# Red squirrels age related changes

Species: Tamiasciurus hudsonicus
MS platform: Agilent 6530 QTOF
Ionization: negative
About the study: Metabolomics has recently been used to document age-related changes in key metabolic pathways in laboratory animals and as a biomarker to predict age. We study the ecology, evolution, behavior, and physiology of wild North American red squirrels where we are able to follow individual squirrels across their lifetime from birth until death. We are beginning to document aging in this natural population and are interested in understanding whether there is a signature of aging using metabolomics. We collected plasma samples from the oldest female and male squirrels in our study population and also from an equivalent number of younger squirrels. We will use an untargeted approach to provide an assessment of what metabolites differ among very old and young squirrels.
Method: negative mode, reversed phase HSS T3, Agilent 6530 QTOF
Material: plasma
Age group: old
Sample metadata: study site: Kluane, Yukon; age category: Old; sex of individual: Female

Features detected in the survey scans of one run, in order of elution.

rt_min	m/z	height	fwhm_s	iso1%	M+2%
4.92	216.025	1.8e3	5	-	-
4.92	308.008	1.5e3	6	-	-
4.93	379.091	5.0e3	5	28	-
4.93	134.061	3.0e3	7	-	-
4.93	303.923	1.5e3	6	-	-
4.93	314.026	1.4e3	4	-	-
4.93	259.816	1.3e3	9	-	-
4.94	160.842	7.9e3	8	-	-
4.94	164.836	2.3e3	7	-	-
4.94	223.061	1.3e3	8	-	-
4.95	162.839	6.5e3	9	-	-
4.95	254.928	1.4e3	8	-	-
4.98	189.077	1.5e3	5	-	-
4.98	189.011	1.2e3	11	-	-
5.00	175.062	3.6e3	7	-	-
5.05	189.015	1.7e3	6	-	-
5.06	121.029	5.8e3	5	-	-
5.06	187.015	4.5e3	17	-	-
5.07	303.087	5.5e3	5	22	-
5.07	219.028	1.3e3	5	-	-
5.09	219.025	1.2e3	5	-	-
5.11	211.060	1.3e3	7	-	-
5.16	137.024	5.9e3	6	12	-
5.16	293.114	2.1e3	7	-	-
5.17	242.942	1.3e3	11	-	-
5.21	197.024	1.4e3	7	-	-
5.23	769.234	2.2e3	6	-	-
5.23	215.033	1.7e3	28	-	-
5.24	815.237	2.9e3	6	37	-
5.25	257.070	1.3e3	4	-	-
5.27	242.944	1.2e3	13	-	-
5.29	271.166	2.9e3	5	16	-
5.30	261.136	7.8e3	3	20	30
5.30	252.087	1.5e3	8	-	-
5.32	255.822	2.0e3	18	-	-
5.35	259.108	3.6e3	5	29	-
5.35	207.930	1.2e3	36	-	-
5.45	160.842	4.4e3	11	-	-
5.45	162.839	4.4e3	11	-	-
5.45	262.910	3.7e3	6	-	-
5.45	264.907	2.4e3	5	-	-
5.46	261.902	2.6e3	7	-	-
5.46	359.034	2.5e3	4	-	-
5.46	273.012	2.4e3	5	-	-
5.46	263.903	2.0e3	4	-	-
5.47	131.071	3.4e3	5	-	-
5.47	266.995	3.2e3	6	-	-
5.47	359.037	2.0e3	5	-	-
5.47	222.015	1.5e3	10	-	-
5.47	164.836	1.3e3	11	-	-
5.52	203.091	1.4e3	5	-	-
5.54	179.057	1.2e3	4	-	-
5.55	205.841	1.2e3	3	-	-
5.57	475.146	5.7e3	5	25	-
5.62	363.144	1.6e3	5	-	-
5.64	341.088	3.0e3	7	-	-
5.64	159.066	1.6e3	6	-	-
5.65	199.058	3.5e3	6	-	-
5.65	189.029	1.9e3	4	-	-
5.66	59.015	2.4e3	5	-	-
5.67	467.132	1.5e3	5	-	-
5.70	215.033	1.4e3	17	-	-
5.73	164.928	1.7e3	164	-	-
5.75	299.078	7.7e3	6	17	-
5.75	260.054	2.6e3	6	-	-
5.76	250.025	1.5e3	4	-	-
5.79	151.040	2.0e3	6	-	-
5.82	250.071	4.9e3	6	16	-
5.84	180.973	2.0e3	186	-	-
5.85	242.944	1.4e3	29	-	-
5.87	159.066	4.6e3	5	11	-
5.88	307.141	2.0e3	6	-	-
5.90	172.040	2.5e3	5	-	-
5.90	173.038	1.9e3	5	-	-
5.90	177.058	1.2e3	5	-	-
5.93	188.092	4.0e3	6	-	-
5.95	173.081	1.2e3	6	-	-
6.06	181.051	3.0e3	5	-	-
6.09	242.943	1.5e3	32	-	-
6.10	207.836	2.2e3	57	-	-
6.11	190.928	1.8e3	187	-	-
6.12	257.819	2.0e3	52	-	-
6.12	197.033	1.2e3	6	-	-
6.17	371.132	1.4e3	5	-	-
6.18	371.136	1.5e3	4	-	-
6.25	316.095	1.4e3	5	-	-
6.25	197.026	1.3e3	5	-	-
6.31	199.055	1.2e3	7	-	-
6.32	220.063	1.5e3	5	-	-
6.43	299.073	2.1e3	7	-	-
6.43	267.055	1.2e3	6	-	-
6.48	158.082	1.3e3	5	-	-
6.49	397.107	3.8e3	5	21	29
6.51	429.118	2.4e3	5	24	-
6.56	199.056	2.0e3	6	-	-
6.56	189.029	1.3e3	6	-	-
6.56	215.032	1.4e3	82	-	-
6.56	199.059	1.4e3	9	-	-
6.57	197.022	1.5e3	15	-	-
6.59	190.051	2.4e3	6	-	-
